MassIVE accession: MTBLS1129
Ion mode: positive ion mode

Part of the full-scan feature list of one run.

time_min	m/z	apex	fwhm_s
2.30	392.706	5.3e3	2
2.30	273.955	8.4e3	8
2.30	272.936	6.9e3	8
2.30	136.061	6.2e3	5
2.30	218.974	4.4e3	5
2.30	392.956	4.2e3	2
2.31	255.945	1.2e4	22
2.31	272.933	6.8e3	4
2.31	408.731	4.5e3	2
2.31	230.138	4.4e3	3
2.31	566.261	9.6e3	3
2.31	428.227	6.1e3	1
2.31	641.834	5.3e3	2
2.32	346.220	1.5e4	2
2.32	348.178	1.0e4	2
2.32	423.257	3.8e3	3
2.32	615.325	3.5e3	3
2.33	434.570	5.2e3	2
2.33	615.126	3.7e3	3
2.33	159.092	2.7e4	2
2.33	117.056	2.3e4	2
2.33	132.080	2.2e4	2
2.33	188.318	2.2e4	2
2.33	115.053	2.1e4	2
2.33	289.049	1.7e4	2
2.33	130.064	1.5e4	2
2.33	142.065	1.4e4	2
2.33	227.078	1.3e4	2
2.33	306.039	8.7e3	2
2.33	145.083	8.5e3	2
2.33	373.002	6.3e3	2
2.33	160.075	6.1e3	2
2.33	229.155	6.0e3	1
2.33	302.082	3.7e3	2
2.33	341.013	3.7e3	3
2.33	302.194	3.6e3	2
2.34	622.324	8.7e3	3
2.34	243.044	8.6e3	2
2.34	622.076	6.8e3	2
2.34	447.133	4.0e3	2
2.34	91.053	3.7e3	2
2.34	498.063	5.3e3	3
2.34	498.262	4.2e3	2
2.35	590.066	2.2e4	2
2.35	566.688	1.6e4	3
2.35	472.452	1.1e4	2
2.35	472.251	1.0e4	2
2.35	590.814	9.1e3	2
2.35	472.653	8.3e3	2
2.35	547.632	7.5e3	2
2.35	599.797	6.5e3	2
2.35	416.242	5.4e3	2
2.35	480.044	5.3e3	3
2.35	480.243	5.1e3	2
2.35	599.549	4.6e3	2
2.35	472.853	4.4e3	2
2.35	717.596	4.4e3	2
2.35	439.244	4.0e3	2
2.35	410.984	4.0e3	3
2.36	566.892	2.3e4	2
2.36	567.091	2.1e4	2
2.36	708.112	2.1e4	3
2.36	574.483	1.2e4	2
2.36	567.293	1.1e4	2
2.36	574.681	8.5e3	2
2.36	717.849	8.0e3	2
2.36	594.808	8.0e3	2
2.36	529.277	7.9e3	2
2.36	529.026	7.0e3	2
2.36	574.277	6.8e3	1
2.36	718.097	6.7e3	2
2.36	325.522	5.8e3	2
2.36	717.603	5.8e3	3
2.36	567.494	5.5e3	2
2.36	411.229	5.3e3	2
2.36	595.306	4.6e3	3
2.36	574.887	4.5e3	2
2.36	786.414	4.0e3	2
2.36	705.029	3.8e3	2
2.37	338.495	3.5e3	2
2.37	386.630	1.5e4	2
2.37	734.300	1.2e4	2
2.37	410.228	7.2e3	3
2.38	441.331	1.0e4	2
2.38	221.169	9.4e3	2
2.38	577.260	8.0e3	2
2.38	114.091	1.3e4	2
2.38	273.951	7.6e3	6
2.39	534.288	6.4e3	2
2.39	372.219	5.6e3	2
2.39	118.121	5.5e3	9
2.39	281.110	3.7e3	3
2.39	169.045	4.3e3	73
2.39	401.224	4.1e3	2
2.39	400.972	4.1e3	2
2.39	682.378	3.9e3	2
2.40	692.045	5.5e3	2
2.40	459.243	5.2e3	2
2.40	456.238	3.6e3	2
2.40	218.151	6.4e3	15
2.40	573.300	4.2e3	2
2.40	414.228	3.9e3	3
2.40	304.493	3.7e3	2
2.41	257.979	5.2e3	3
2.41	126.988	4.7e3	4
2.41	472.926	8.0e3	2
2.42	261.143	2.4e4	2
2.42	455.206	7.2e3	2
2.42	332.172	6.8e3	1
2.42	466.924	5.5e3	2
2.42	685.821	4.7e3	3
2.42	341.907	4.6e3	2
2.42	389.545	4.3e3	2
2.42	676.342	1.6e4	2
2.42	676.090	1.2e4	2
2.42	341.659	6.1e3	2
2.42	663.332	5.8e3	2
2.42	548.867	4.1e3	2
2.42	450.210	3.8e3	1
2.43	676.334	1.8e4	3
2.43	676.844	6.0e3	3
2.43	457.224	4.0e3	2
2.43	553.280	3.9e3	2
2.43	572.289	1.6e4	2
2.43	429.720	9.4e3	3
2.43	558.038	9.2e3	2
2.43	558.291	9.2e3	3
2.43	160.075	7.0e3	2
2.43	288.169	6.8e3	2
2.43	218.974	4.5e3	6
2.43	439.203	4.2e3	2
2.43	321.132	4.0e3	2
2.43	366.840	4.0e3	2
2.44	283.175	2.1e4	2
2.44	686.316	1.9e4	3
2.44	429.471	1.0e4	2
2.44	662.331	3.8e3	2
2.44	686.322	2.0e4	2
2.44	362.636	1.2e4	2
2.44	272.933	7.7e3	7
2.44	381.610	5.1e3	2
2.44	627.324	3.9e3	2
2.44	513.268	3.5e3	2
2.45	504.937	1.3e4	2
2.45	359.229	1.0e4	2
2.45	257.975	5.0e3	5
2.46	447.525	2.3e4	2
2.46	335.897	8.5e3	2
2.46	319.132	7.0e3	2
2.46	336.144	6.2e3	2
2.46	442.199	4.8e3	2
2.46	460.506	4.3e3	1
2.46	671.284	3.9e3	2
2.47	506.519	2.7e4	2
2.47	506.271	2.7e4	3
2.47	405.217	1.0e4	2
2.47	507.017	8.3e3	3
2.47	516.003	7.0e3	2
2.47	405.618	6.4e3	2
2.47	301.120	6.0e3	4
2.47	443.687	5.9e3	2
2.47	413.006	5.6e3	2
2.47	515.753	5.5e3	3
2.47	304.160	3.9e3	2
2.47	486.287	3.7e3	1
2.47	436.193	3.6e3	2
2.48	687.324	2.5e4	2
2.48	471.204	2.2e4	2
2.48	353.654	1.0e4	2
2.48	488.285	8.7e3	3
2.48	405.421	8.7e3	3
2.48	674.687	7.7e3	2
2.48	417.246	7.2e3	3
2.48	454.728	6.8e3	2
2.48	617.326	6.5e3	3
2.48	516.257	6.1e3	2
2.48	461.581	5.4e3	2
2.48	483.853	5.3e3	2
2.48	706.295	5.1e3	2
2.48	459.552	4.4e3	2
2.48	309.174	3.8e3	3
2.48	479.206	3.6e3	2
2.48	197.170	1.0e4	10
2.48	353.907	7.4e3	2
2.48	465.879	4.7e3	2
2.48	371.223	4.4e3	2
2.48	691.367	3.8e3	2
2.49	477.561	2.0e4	2
2.49	384.772	1.1e4	2
2.49	715.837	5.6e3	2
2.49	490.540	4.3e3	2
2.49	294.134	4.2e3	4
2.49	494.627	3.8e3	2
2.49	505.601	5.1e3	2
2.49	424.900	4.2e3	2
2.50	760.883	2.5e4	3
2.50	174.022	1.1e4	2
2.50	779.859	1.1e4	3
2.50	532.888	8.0e3	2
2.50	522.290	4.9e3	2
2.50	126.997	4.6e3	2
2.50	507.926	4.1e3	2
2.50	465.234	1.8e4	2
2.50	771.871	8.6e3	3
2.50	352.221	7.5e3	2
2.50	514.918	6.8e3	2
2.50	399.918	5.1e3	2
2.50	400.175	4.1e3	1
2.50	507.932	3.5e3	3
2.51	218.148	5.9e3	6
2.51	451.751	4.2e3	2
2.52	316.055	2.5e4	1
2.52	198.939	1.8e4	1
2.52	188.919	1.4e4	2
2.52	429.255	1.2e4	2
2.52	318.874	1.2e4	3
2.52	120.080	9.7e3	1
2.52	273.953	9.6e3	56
2.52	231.907	9.1e3	38
2.52	259.990	7.3e3	2
2.52	364.187	1.8e4	2
2.52	585.373	6.3e3	2
2.53	402.414	2.0e4	2
2.53	488.284	1.7e4	2
2.53	530.558	1.7e4	2
2.53	766.872	1.6e4	2
2.53	388.935	1.6e4	2
2.53	388.684	1.5e4	2
2.53	617.326	1.3e4	3
2.53	803.318	1.0e4	2
2.53	795.328	9.6e3	2
2.53	521.735	9.2e3	2
2.53	528.555	7.5e3	2
2.53	543.206	7.5e3	3
2.53	398.171	6.5e3	2
2.53	314.346	6.0e3	2
2.53	715.833	5.8e3	2
2.53	398.418	5.6e3	2
2.53	314.546	5.2e3	2
2.53	304.160	5.0e3	2
2.53	814.310	4.3e3	2
2.53	411.900	3.9e3	2
2.53	765.656	3.9e3	1
2.53	396.424	3.9e3	2
2.53	402.165	2.4e4	2
2.53	490.211	2.1e4	3
2.53	776.360	1.7e4	2
2.53	393.429	1.3e4	2
2.53	417.245	1.0e4	2
2.53	548.532	9.3e3	2
2.53	396.672	7.1e3	2
2.53	541.207	6.9e3	2
2.53	622.295	6.8e3	2
2.53	842.374	6.2e3	2
2.53	295.128	6.2e3	2
2.53	557.252	5.8e3	3
2.53	745.380	5.6e3	2
2.53	457.213	5.5e3	2
2.53	398.670	5.4e3	2
2.53	504.917	4.7e3	1
2.53	767.368	4.1e3	2
2.53	688.360	4.1e3	2
2.54	594.806	2.0e4	2
2.54	409.519	1.0e4	2
2.54	521.268	6.4e3	2
2.54	613.787	6.1e3	2
2.54	307.394	5.0e3	3
2.54	437.755	4.3e3	2
2.54	820.902	6.3e3	2
2.54	263.141	3.9e3	3
2.54	588.528	3.8e3	2
2.54	588.779	3.7e3	2
2.55	560.259	7.0e3	2
2.55	130.159	3.6e3	8
2.56	344.227	2.1e4	2
2.56	471.219	3.6e3	2
2.56	481.223	2.0e4	2
2.56	255.945	1.2e4	15
2.56	126.990	4.9e3	6
2.56	365.157	4.8e3	2
2.57	519.250	1.7e4	2
2.57	359.151	5.3e3	2
2.57	218.974	4.3e3	3
2.57	381.679	3.9e3	2
2.57	378.162	2.6e4	2
2.57	378.490	1.6e4	3
2.57	566.731	1.1e4	2
2.57	463.909	7.2e3	2
2.57	390.809	6.2e3	2
2.57	558.749	5.0e3	2
2.57	372.835	3.7e3	2
2.58	491.754	1.2e4	2
2.59	402.172	9.5e3	2
2.59	459.990	5.8e3	2
2.59	443.258	5.6e3	2
2.59	460.239	5.2e3	2
2.59	236.070	4.2e3	15
2.59	246.167	1.1e4	2
2.59	386.734	5.4e3	2
2.59	363.164	5.0e3	2
2.59	602.250	4.7e3	2
2.59	471.597	4.5e3	2
2.60	296.216	2.6e4	2
2.60	591.420	2.5e4	2
2.60	456.234	9.9e3	2
2.60	461.271	7.5e3	2
2.60	257.975	5.1e3	3
2.60	147.035	4.0e3	18
2.60	710.086	1.2e4	2
2.60	709.938	1.1e4	2
2.60	710.225	1.0e4	2
2.60	709.795	8.4e3	2
2.60	828.099	7.9e3	3
2.60	827.928	7.4e3	2
2.60	710.509	4.1e3	2
2.61	671.777	2.0e4	2
2.61	653.066	9.1e3	2
2.61	663.796	8.6e3	2
2.61	828.089	8.1e3	2
2.61	207.148	7.1e3	2
2.61	443.532	6.4e3	3
2.61	336.396	6.2e3	2
2.61	710.372	5.2e3	3
2.61	336.647	4.4e3	2
2.61	177.138	3.9e3	5
2.61	621.323	3.4e3	2
2.61	460.837	1.5e4	2
2.61	435.541	5.9e3	2
2.61	690.751	5.4e3	3
2.61	516.790	5.0e3	2
2.61	397.890	4.8e3	2
2.61	236.999	4.6e3	3
2.61	455.514	4.6e3	2
2.61	453.512	4.5e3	2
2.61	682.770	4.4e3	2
2.61	473.487	4.4e3	2
2.61	621.445	4.0e3	2
2.61	509.027	3.5e3	2
2.62	605.334	1.7e4	2
2.62	403.891	1.6e4	2
2.62	416.539	7.6e3	2
2.62	508.775	3.8e3	2
2.62	609.277	5.5e3	2
2.62	594.312	4.0e3	2
2.62	616.308	3.6e3	2
2.63	575.340	1.9e4	2
2.63	608.313	1.1e4	2
2.63	586.331	8.0e3	2
2.63	663.373	5.9e3	2
2.63	597.324	5.6e3	2
2.63	455.239	5.3e3	2
2.63	476.771	4.0e3	2
2.63	634.648	3.7e3	2
2.63	475.992	6.8e3	2
2.63	500.602	4.7e3	2
2.64	363.459	2.3e4	2
2.64	733.843	9.1e3	2
2.64	758.372	6.8e3	2
2.64	477.250	5.6e3	2
2.64	502.214	5.5e3	2
2.64	755.366	5.1e3	2
2.64	747.384	5.0e3	2
2.64	502.555	4.4e3	2
2.64	496.588	4.1e3	2
2.64	89.507	3.5e3	121
2.64	390.804	8.4e3	2
2.64	736.390	8.0e3	2
2.64	272.933	7.4e3	7
2.64	391.003	5.7e3	3
2.64	494.774	5.2e3	3
2.64	562.613	4.9e3	2
2.64	126.993	4.9e3	3
2.64	744.377	4.7e3	2
2.64	325.839	3.9e3	2
2.64	325.675	3.5e3	3
2.65	390.603	7.4e3	2
2.65	488.003	5.0e3	2
2.65	366.901	4.5e3	2
2.65	762.054	3.6e3	2
2.65	411.134	1.8e4	2
2.65	458.254	5.3e3	3
2.65	325.206	4.0e3	2
2.65	432.221	3.7e3	2
2.65	538.942	3.6e3	3
2.65	344.093	3.5e3	2
2.66	371.227	1.8e4	2
2.66	236.999	4.9e3	8
2.66	409.181	4.6e3	1
2.66	362.239	4.3e3	2
2.66	491.263	3.5e3	2
2.67	519.765	1.9e4	2
2.67	359.496	6.7e3	2
2.67	538.738	3.7e3	2
2.67	509.239	3.5e3	3
2.67	465.237	5.0e3	4
2.68	687.320	2.4e4	2
2.68	471.199	6.6e3	2
2.68	336.194	4.2e3	2
2.68	628.833	3.7e3	3
2.68	377.143	3.7e3	2
